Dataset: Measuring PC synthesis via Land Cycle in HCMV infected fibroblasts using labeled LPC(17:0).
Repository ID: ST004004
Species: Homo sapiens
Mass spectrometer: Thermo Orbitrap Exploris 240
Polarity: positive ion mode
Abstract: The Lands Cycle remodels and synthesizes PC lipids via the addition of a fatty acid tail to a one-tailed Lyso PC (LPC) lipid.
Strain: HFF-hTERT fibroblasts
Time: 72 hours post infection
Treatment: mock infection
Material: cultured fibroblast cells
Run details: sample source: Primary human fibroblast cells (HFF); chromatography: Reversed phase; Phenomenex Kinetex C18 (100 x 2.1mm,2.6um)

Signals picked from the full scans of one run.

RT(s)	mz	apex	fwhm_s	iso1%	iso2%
636	660.5689	2.5e5	4	35	34
636	759.6464	1.5e5	6	53	-
636	744.6626	1.0e5	4	-	-
636	665.5243	7.9e4	4	50	-
636	1026.7918	6.3e4	3	155	-
636	1430.0105	5.8e4	9	-	-
640	1479.0124	8.5e4	12	-	-
640	752.6756	6.0e4	12	32	-
641	1473.0525	1.7e5	10	112	-
642	1142.3668	7.2e4	3	79	-
644	1276.3535	5.2e5	4	118	-
644	1478.0087	1.0e5	12	-	-
645	796.7381	1.1e5	7	70	-
645	759.6465	3.0e5	5	53	12
646	824.7693	2.2e5	7	54	21
647	740.6758	2.3e5	6	49	20
647	1499.0683	7.1e4	12	87	-
648	1064.3013	8.3e4	3	96	-
648	745.6311	6.0e4	4	-	-
649	550.3526	1.1e5	160	-	-
653	850.7846	2.0e5	7	55	-
654	766.6911	2.6e5	7	59	-
654	771.6463	6.7e4	7	49	-
654	898.6960	6.5e4	6	-	-
654	892.7374	3.1e5	6	64	-
654	976.8316	1.9e5	6	67	-
654	897.6926	6.9e4	7	-	-
654	836.7691	5.4e4	9	60	-
655	786.6000	5.4e5	3	45	-
655	789.6191	3.7e5	3	-	-
655	734.5691	2.2e5	3	44	-
655	1475.0678	1.6e5	8	73	30
655	758.5687	1.5e5	3	-	-
655	810.5992	1.3e5	3	-	-
655	812.6160	1.1e5	8	-	-
655	814.6872	9.8e4	3	-	-
655	784.5843	8.9e4	4	-	-
655	746.5691	8.8e4	7	-	-
655	703.5735	7.4e4	3	-	-
655	808.5830	6.9e4	7	-	-
